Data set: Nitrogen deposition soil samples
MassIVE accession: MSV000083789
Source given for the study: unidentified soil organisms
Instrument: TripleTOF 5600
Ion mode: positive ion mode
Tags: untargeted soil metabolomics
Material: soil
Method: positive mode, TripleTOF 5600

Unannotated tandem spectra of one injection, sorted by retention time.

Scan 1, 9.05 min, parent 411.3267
(411.321,100)
(393.339,5)
(393.318,56)
(353.292,7)
(323.236,6)
(227.139,7)
(215.146,5)
(213.125,11)
(191.108,64)
(187.114,5)
(175.110,27)
(173.097,57)
(171.082,5)
(161.098,6)
(158.072,7)
(145.096,6)
(121.100,8)
(107.086,5)
(93.073,6)
(83.087,5)
(69.071,16)
(57.073,7)

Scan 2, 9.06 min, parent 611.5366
(357.057,4)
(356.069,13)
(330.299,11)
(330.275,100)
(304.258,12)
(280.277,6)
(279.234,25)
(263.239,9)
(214.187,5)
(149.096,4)
(137.134,5)
(109.103,8)
(107.084,2)
(95.085,7)
(83.086,3)
(81.074,3)
(69.071,2)
(67.056,4)

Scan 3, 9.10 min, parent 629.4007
(629.404,100)
(611.431,6)
(446.129,7)
(446.113,11)
(430.079,12)
(372.099,34)
(371.100,31)
(357.064,6)
(356.069,63)
(355.072,47)
(342.016,17)
(341.017,24)
(282.051,17)
(281.052,20)
(268.997,8)
(267.999,15)
(267.000,28)
(224.062,11)
(223.062,26)
(208.034,10)
(207.031,15)
(73.048,10)

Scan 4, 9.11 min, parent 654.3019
(654.305,100)
(637.516,9)
(637.444,21)
(637.429,6)
(619.507,8)
(619.459,12)
(351.160,4)
(325.140,10)
(282.274,23)
(237.166,5)
(233.113,3)
(213.092,4)
(201.089,3)
(189.094,3)
(163.078,11)
(159.083,13)
(147.081,11)
(145.068,4)
(133.064,9)
(107.053,5)
(86.098,4)
(80.052,7)

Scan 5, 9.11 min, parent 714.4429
(714.432,63)
(679.565,5)
(437.168,100)
(415.329,4)
(409.179,21)
(373.329,3)
(325.161,3)
(278.285,97)
(222.077,9)
(195.065,95)
(189.089,10)
(177.055,9)
(163.072,24)
(147.087,3)
(145.064,4)
(133.066,10)
(107.043,4)
(105.074,7)
(86.097,6)
(81.070,3)

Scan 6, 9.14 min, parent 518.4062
(518.406,13)
(483.366,100)
(313.275,59)
(305.253,8)
(245.136,34)
(227.126,44)
(175.147,4)
(173.135,6)
(171.103,27)
(163.148,4)
(161.129,6)
(135.114,12)
(125.098,11)
(123.122,3)
(123.113,3)
(97.100,21)
(95.083,3)
(93.072,2)
(85.101,4)
(83.087,3)
(80.048,3)
(69.036,2)

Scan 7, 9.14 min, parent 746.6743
(728.657,4)
(723.602,100)
(701.616,66)
(693.541,14)
(683.603,44)
(665.599,92)
(651.592,16)
(401.351,38)
(385.336,4)
(384.334,30)
(384.311,6)
(355.312,3)
(355.115,3)
(219.167,2)
(173.132,6)
(105.070,2)
(91.053,3)

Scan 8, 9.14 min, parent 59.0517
(59.049,6)
(53.005,5)
(44.028,4)
(43.021,100)
(42.014,11)
(41.042,5)

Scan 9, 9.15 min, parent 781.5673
(763.664,50)
(763.576,100)
(763.543,50)
(746.569,25)
(728.510,8)
(723.585,24)
(650.484,15)
(650.463,15)
(646.626,23)
(645.641,31)
(553.467,21)
(544.411,70)
(544.396,49)
(526.378,14)
(344.279,70)
(326.256,54)
(308.254,34)
(298.269,26)
(228.197,9)
(203.183,9)
(173.123,8)
(86.097,14)

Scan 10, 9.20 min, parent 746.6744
(746.667,12)
(739.570,4)
(701.614,50)
(683.606,25)
(665.594,100)
(401.352,29)
(384.325,30)
(367.301,3)
(355.298,2)

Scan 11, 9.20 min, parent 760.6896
(760.689,10)
(701.617,48)
(683.605,20)
(665.595,100)
(401.353,25)
(384.325,31)
(355.294,4)

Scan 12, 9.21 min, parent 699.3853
(682.517,22)
(681.656,22)
(681.594,100)
(681.556,33)
(663.597,74)
(663.569,33)
(663.538,25)
(401.350,34)
(400.318,4)
(399.335,38)
(384.331,69)
(382.310,21)
(355.305,24)
(227.200,6)
(145.098,5)
(119.086,2)
(105.067,13)
(91.054,4)
(67.055,4)

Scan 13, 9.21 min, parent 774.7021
(774.699,100)
(703.546,6)
(701.656,9)
(701.620,41)
(701.595,33)
(683.643,1)
(683.612,43)
(665.606,49)
(665.576,50)
(401.364,4)
(401.354,7)
(401.346,11)
(384.325,33)
(105.070,1)
(74.099,34)

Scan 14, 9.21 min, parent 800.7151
(800.717,37)
(782.622,2)
(701.656,9)
(701.610,63)
(683.628,6)
(683.598,26)
(666.595,3)
(665.595,100)
(401.353,28)
(384.325,22)
(355.304,5)
(100.113,3)

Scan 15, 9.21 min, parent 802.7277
(802.723,56)
(767.638,11)
(756.532,22)
(752.518,11)
(749.532,8)
(703.637,12)
(703.612,8)
(703.599,5)
(701.614,16)
(685.615,5)
(667.621,28)
(667.591,19)
(666.612,8)
(666.586,8)
(665.604,88)
(645.630,10)
(401.358,6)
(401.340,18)
(385.317,6)
(384.323,37)
(355.290,7)
(102.129,100)

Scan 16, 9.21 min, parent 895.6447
(895.644,94)
(877.572,3)
(701.613,56)
(683.645,3)
(683.615,11)
(683.582,10)
(682.646,3)
(665.596,58)
(413.292,3)
(401.352,11)
(384.327,7)
(195.036,100)
(116.972,7)

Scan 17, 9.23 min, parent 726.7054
(681.648,79)
(663.637,30)
(645.628,100)
(381.382,32)
(364.358,9)
(100.112,3)

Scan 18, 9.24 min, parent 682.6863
(664.641,30)
(646.629,100)
(645.626,3)
(382.387,26)
(381.384,20)
(365.361,9)
(364.358,8)
(100.113,6)

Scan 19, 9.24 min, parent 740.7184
(681.642,81)
(663.636,28)
(646.618,31)
(645.624,100)
(382.389,26)
(381.385,49)
(365.360,6)
(364.358,12)
(100.114,4)

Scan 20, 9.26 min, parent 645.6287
(645.627,100)
(627.615,3)
(411.366,11)
(381.380,58)
(364.378,4)
(364.353,13)
(220.126,1)
(100.113,7)

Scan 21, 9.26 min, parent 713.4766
(713.477,86)
(695.652,18)
(695.603,24)
(695.489,6)
(682.641,33)
(664.636,6)
(663.664,6)
(646.638,100)
(646.617,47)
(382.380,5)
(381.381,14)
(247.215,7)
(247.201,11)
(147.083,3)
(87.047,2)
(85.101,3)
(71.086,4)

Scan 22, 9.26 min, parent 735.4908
(735.499,26)
(718.640,79)
(699.498,52)
(664.581,13)
(401.334,39)
(387.343,29)
(383.310,19)
(356.301,9)
(291.231,100)
(247.198,15)
(217.114,14)
(165.092,6)
(87.042,14)
(85.100,9)
(71.089,16)

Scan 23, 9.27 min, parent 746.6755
(746.668,12)
(739.572,2)
(701.618,59)
(683.606,24)
(665.597,100)
(401.353,29)
(384.326,36)
(355.297,4)

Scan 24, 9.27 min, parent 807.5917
(807.598,16)
(723.600,9)
(702.630,4)
(694.499,3)
(665.624,11)
(665.584,30)
(665.557,9)
(498.355,12)
(498.323,10)
(401.372,2)
(401.344,24)
(395.171,7)
(385.239,2)
(384.356,9)
(384.323,100)
(355.287,10)
(105.075,7)

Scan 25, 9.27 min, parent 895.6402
(895.636,64)
(878.562,5)
(877.610,4)
(842.560,4)
(702.619,7)
(701.695,4)
(701.617,52)
(683.646,3)
(683.614,11)
(667.346,3)
(665.595,58)
(665.546,2)
(521.419,3)
(401.359,15)
(384.327,10)
(363.206,2)
(355.303,2)
(195.037,100)
(134.980,2)
(116.969,6)

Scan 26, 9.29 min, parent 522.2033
(445.126,52)
(437.401,6)
(429.117,16)
(429.093,33)
(341.023,100)
(324.992,14)
(285.312,8)
(285.304,9)
(285.297,11)
(284.296,17)
(207.046,4)
(207.031,5)
(191.003,7)
(147.068,16)
(105.076,6)
(81.071,3)
(73.050,13)
(69.073,2)

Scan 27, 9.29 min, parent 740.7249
(723.541,3)
(723.520,3)
(722.655,2)
(722.592,9)
(704.609,5)
(681.725,3)
(681.648,100)
(669.611,3)
(663.637,32)
(646.632,4)
(645.628,99)
(439.376,77)
(431.323,3)
(411.333,4)
(381.384,29)
(364.356,8)
(311.312,3)
(310.307,7)
(293.286,2)
(284.296,26)
(100.112,3)
(97.104,3)

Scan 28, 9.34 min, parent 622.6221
(313.321,48)
(312.318,100)
(311.314,65)
(310.311,17)
(296.292,4)
(295.290,13)
(294.288,13)
(293.288,7)
(277.281,10)
(276.279,10)
(275.275,6)
(150.136,4)
(149.133,3)
(137.133,3)
(136.121,2)
(135.117,3)
(114.091,2)
(111.117,3)
(100.076,2)
(97.102,4)
(84.090,2)
(83.087,4)

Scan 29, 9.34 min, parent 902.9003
(619.610,18)
(593.598,20)
(332.287,4)
(310.310,100)
(293.286,8)
(284.296,38)
(275.271,3)

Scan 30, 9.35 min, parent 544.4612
(310.329,88)
(310.302,7)
(235.154,37)
(207.161,100)
(85.104,4)
(73.028,12)
(45.040,11)

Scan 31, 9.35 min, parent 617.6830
(334.298,13)
(333.295,14)
(332.293,13)
(284.295,100)
(116.109,2)
(88.078,3)

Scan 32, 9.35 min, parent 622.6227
(313.321,33)
(312.318,100)
(311.315,49)
(310.310,16)
(296.292,5)
(295.289,13)
(294.289,12)
(293.285,6)
(277.283,6)
(276.279,9)
(275.271,6)
(193.193,2)
(135.118,3)
(121.101,4)
(111.118,3)
(109.103,3)
(97.103,4)
(95.086,3)
(84.088,2)
(83.086,4)
(81.071,3)
(69.072,2)

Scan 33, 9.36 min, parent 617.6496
(605.446,19)
(600.441,17)
(599.475,29)
(599.453,29)
(334.298,57)
(333.298,100)
(332.299,46)
(332.278,5)
(319.225,15)
(312.264,9)
(310.313,18)
(308.287,12)
(306.276,9)
(291.274,9)
(177.122,2)
(114.090,5)

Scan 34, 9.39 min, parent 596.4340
(543.502,3)
(542.455,3)
(313.318,15)
(312.319,57)
(311.340,8)
(311.316,37)
(310.311,15)
(295.296,7)
(294.288,9)
(293.289,5)
(287.302,31)
(286.304,97)
(285.299,100)
(284.296,94)
(278.276,3)
(277.281,6)
(276.278,4)
(275.268,3)
(171.154,5)
(140.113,3)
(121.103,4)
(95.088,3)

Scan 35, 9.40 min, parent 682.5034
(665.518,10)
(664.643,25)
(646.631,100)
(552.433,3)
(421.338,4)
(393.344,3)
(382.386,23)
(381.383,14)
(365.358,6)
(364.358,5)
(310.310,5)
(245.186,5)
(100.113,4)
(86.098,2)

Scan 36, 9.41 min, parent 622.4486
(313.321,31)
(312.318,100)
(311.314,100)
(310.313,50)
(296.293,5)
(295.291,12)
(294.288,13)
(293.284,12)
(277.278,9)
(276.277,10)
(275.279,7)
(149.133,3)
(135.118,3)
(123.115,3)
(111.117,5)
(109.101,4)
(97.103,5)
(97.067,3)
(95.086,4)
(84.090,3)
(83.087,5)
(81.071,3)

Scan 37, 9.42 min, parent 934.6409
(934.634,100)
(899.604,3)
(805.517,5)
(805.478,12)
(787.484,5)
(749.420,42)
(731.413,17)
(731.384,5)
(693.365,35)
(675.354,20)
(639.426,7)
(637.305,20)
(637.273,9)
(619.301,7)
(619.275,4)
(583.359,3)
(581.236,17)
(563.233,9)
(527.302,30)
(471.240,17)
(415.172,15)
(219.173,3)

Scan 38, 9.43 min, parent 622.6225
(622.617,4)
(313.322,36)
(312.317,100)
(311.315,68)
(310.312,28)
(296.292,3)
(295.292,12)
(294.287,16)
(293.285,13)
(277.281,7)
(276.276,15)
(275.273,8)
(149.134,4)
(135.117,5)
(121.101,3)
(114.091,3)
(109.102,4)
(97.103,6)
(95.087,5)
(83.087,4)
(81.070,3)
(69.072,3)

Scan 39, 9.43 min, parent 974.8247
(974.822,5)
(666.556,3)
(665.513,100)
(664.460,4)
(647.488,3)
(637.519,10)
(552.437,23)
(534.417,4)
(439.353,10)
(421.341,17)
(393.353,4)
(358.268,4)
(245.185,28)
(86.097,3)

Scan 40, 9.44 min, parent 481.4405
(463.454,7)
(463.416,5)
(310.319,11)
(172.171,7)
(172.135,85)
(155.106,100)
(149.026,3)
(123.117,2)
(119.083,5)
(109.101,37)
(107.084,3)
(97.102,5)
(95.090,6)
(93.071,3)
(91.055,2)
(67.058,9)
(43.059,3)

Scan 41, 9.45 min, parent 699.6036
(699.599,47)
(681.600,99)
(681.554,15)
(663.628,8)
(663.584,100)
(646.643,33)
(646.619,27)
(645.632,8)
(645.568,8)
(421.340,15)
(401.351,23)
(400.335,6)
(399.342,24)
(393.363,13)
(384.321,24)
(382.390,72)
(382.307,8)
(381.381,38)
(365.366,14)
(364.370,14)
(364.342,11)
(310.306,15)

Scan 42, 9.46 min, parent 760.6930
(760.695,6)
(742.602,6)
(742.534,3)
(708.583,2)
(701.667,9)
(701.624,54)
(683.609,30)
(679.621,3)
(666.591,3)
(665.591,100)
(451.417,7)
(451.354,10)
(450.384,5)
(433.402,17)
(401.352,23)
(384.327,30)
(367.306,3)
(355.303,4)
(353.283,2)
(332.288,3)
(301.213,4)
(105.072,3)

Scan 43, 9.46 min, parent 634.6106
(617.425,3)
(617.376,3)
(616.472,4)
(599.451,3)
(325.325,8)
(325.293,2)
(310.311,100)
(293.306,5)
(293.283,10)
(275.292,3)
(275.277,12)
(275.266,5)
(142.125,3)
(135.118,3)
(125.093,3)
(123.118,3)
(121.104,4)
(114.093,3)
(97.103,3)
(95.085,2)
(81.070,3)
(71.085,2)

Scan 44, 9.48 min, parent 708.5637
(691.528,100)
(673.548,6)
(673.512,4)
(672.586,5)
(663.555,14)
(655.563,5)
(578.445,34)
(560.439,9)
(465.368,16)
(464.384,7)
(447.352,34)
(427.358,6)
(419.360,13)
(383.392,5)
(381.391,4)
(358.288,6)
(358.267,10)
(245.183,52)
(227.172,13)
(199.183,9)
(132.106,4)
(86.096,16)

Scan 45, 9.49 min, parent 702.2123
(684.609,18)
(667.605,4)
(666.599,100)
(665.595,6)
(445.122,8)
(429.089,11)
(402.355,30)
(401.352,13)
(385.329,36)
(384.326,21)
(371.102,12)
(356.303,4)
(355.298,3)
(355.071,18)
(341.017,11)
(297.082,2)
(281.053,7)
(267.000,6)
(223.063,5)
(207.032,2)

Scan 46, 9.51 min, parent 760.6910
(701.616,64)
(693.615,2)
(683.601,16)
(683.580,3)
(673.698,3)
(673.664,5)
(673.642,7)
(665.598,100)
(562.484,2)
(505.383,2)
(409.433,3)
(409.415,6)
(401.353,21)
(392.398,6)
(384.325,30)
(381.389,10)
(381.370,3)
(367.303,3)
(364.369,2)

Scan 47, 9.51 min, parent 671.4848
(671.489,100)
(653.611,5)
(653.560,5)
(653.490,3)
(636.512,3)
(636.475,5)
(635.517,11)
(627.453,11)
(618.510,34)
(494.370,7)
(372.313,8)
(371.249,6)
(362.346,4)
(346.303,6)
(161.133,2)
(159.119,4)
(155.086,1)
(95.086,3)
(79.055,1)

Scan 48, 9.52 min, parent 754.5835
(737.517,27)
(736.540,48)
(719.576,61)
(709.719,24)
(709.674,100)
(701.591,15)
(701.527,18)
(701.510,20)
(691.669,23)
(683.525,17)
(681.647,85)
(673.692,14)
(673.659,70)
(663.660,17)
(663.619,20)
(645.642,20)
(645.614,31)
(473.340,14)
(427.353,18)
(381.384,26)
(364.354,16)
(310.311,16)

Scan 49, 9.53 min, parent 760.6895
(760.684,28)
(701.619,47)
(693.633,3)
(683.599,28)
(667.604,3)
(665.594,100)
(598.520,2)
(401.353,33)
(386.346,5)
(384.325,39)
(355.303,5)
(105.074,2)

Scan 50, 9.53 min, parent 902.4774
(902.478,42)
(870.452,25)
(870.422,10)
(867.677,3)
(867.598,4)
(719.355,3)
(687.321,34)
(665.579,4)
(607.389,2)
(572.284,12)
(547.298,4)
(540.256,100)
(515.257,8)
(460.329,59)
(443.308,5)
(401.363,3)
(388.215,2)
(384.331,4)
(332.135,2)
(189.100,3)
(157.075,4)
(120.081,5)

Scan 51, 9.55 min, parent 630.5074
(613.458,9)
(612.561,5)
(612.529,5)
(595.478,28)
(594.557,42)
(594.516,9)
(407.368,100)
(407.336,8)
(325.281,10)
(323.258,7)
(310.305,7)
(282.281,10)
(257.218,9)
(203.175,11)
(189.160,11)
(175.148,13)
(173.132,26)
(171.103,13)
(147.117,9)
(107.054,10)
(95.088,11)
(89.059,7)

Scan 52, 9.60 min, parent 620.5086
(620.502,43)
(603.446,12)
(585.465,100)
(585.426,14)
(584.476,6)
(567.456,6)
(511.444,15)
(511.428,6)
(493.441,9)
(493.404,4)
(437.400,10)
(419.384,16)
(375.249,7)
(352.259,6)
(310.305,4)
(151.111,12)
(123.117,12)
(122.099,5)
(109.102,5)
(109.070,8)
(95.088,7)
(81.074,7)

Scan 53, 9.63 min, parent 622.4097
(622.410,55)
(604.473,39)
(587.503,39)
(587.476,47)
(587.448,56)
(586.502,24)
(569.480,17)
(569.454,58)
(333.240,18)
(311.259,71)
(311.243,13)
(259.205,8)
(231.212,4)
(217.115,11)
(175.076,6)
(173.080,6)
(147.047,9)
(125.092,5)
(123.119,3)
(95.085,18)
(81.066,9)
(80.051,100)

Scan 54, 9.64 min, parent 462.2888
(445.354,3)
(445.331,38)
(444.364,5)
(429.100,3)
(427.362,8)
(427.285,3)
(427.252,100)
(409.351,4)
(385.337,9)
(381.353,4)
(327.310,5)
(261.074,7)
(247.069,16)
(241.193,3)
(219.212,3)
(179.001,20)
(164.987,14)
(119.084,8)
(109.103,3)
(95.088,5)
(81.072,3)
(80.053,3)

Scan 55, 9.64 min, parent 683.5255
(683.517,7)
(666.530,8)
(665.645,18)
(665.608,32)
(665.561,4)
(663.636,3)
(647.635,100)
(646.634,5)
(645.611,5)
(629.566,3)
(493.376,3)
(422.392,2)
(401.354,13)
(384.325,20)
(384.233,3)
(383.392,18)
(382.390,16)
(381.398,4)
(381.381,6)
(365.363,7)
(217.154,3)
(100.112,3)

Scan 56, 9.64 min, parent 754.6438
(754.640,91)
(736.625,40)
(736.526,52)
(719.642,46)
(719.541,100)
(709.543,48)
(701.579,40)
(683.581,33)
(683.548,28)
(681.652,53)
(663.654,33)
(663.628,44)
(647.661,68)
(647.638,49)
(647.608,27)
(645.633,81)
(645.607,54)
(391.305,38)
(383.377,54)
(381.397,25)
(381.379,35)
(364.364,37)

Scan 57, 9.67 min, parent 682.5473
(665.519,21)
(664.642,28)
(646.631,100)
(645.632,2)
(628.616,2)
(566.453,7)
(493.389,4)
(466.396,3)
(449.379,6)
(421.377,3)
(382.388,28)
(381.383,9)
(365.360,7)
(364.358,5)
(217.156,6)
(100.113,4)
(86.098,3)

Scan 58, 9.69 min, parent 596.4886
(579.461,3)
(578.494,11)
(561.447,100)
(559.686,3)
(525.490,2)
(503.100,5)
(415.040,7)
(371.092,3)
(325.253,3)
(325.237,8)
(311.261,21)
(281.056,6)
(251.203,12)
(233.191,3)
(147.069,2)
(135.117,2)
(95.085,2)

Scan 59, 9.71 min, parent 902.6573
(902.653,87)
(885.661,6)
(885.629,15)
(743.531,15)
(665.591,31)
(601.433,8)
(583.430,8)
(583.413,8)
(441.320,8)
(401.345,27)
(384.327,100)
(367.299,16)
(355.303,24)
(337.290,8)
(299.225,17)
(285.205,8)
(267.196,27)
(157.122,17)
(143.108,14)
(131.084,9)
(125.097,16)
(97.104,9)

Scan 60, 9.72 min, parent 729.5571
(729.548,5)
(711.647,29)
(711.605,14)
(693.626,100)
(693.581,5)
(676.581,4)
(600.485,2)
(549.450,4)
(429.395,14)
(423.358,8)
(412.378,4)
(412.356,27)
(405.282,4)
(401.358,23)
(384.328,26)
(365.307,3)
(301.144,4)
(201.162,3)
(119.088,3)
(117.070,4)
(105.071,4)
(93.071,3)
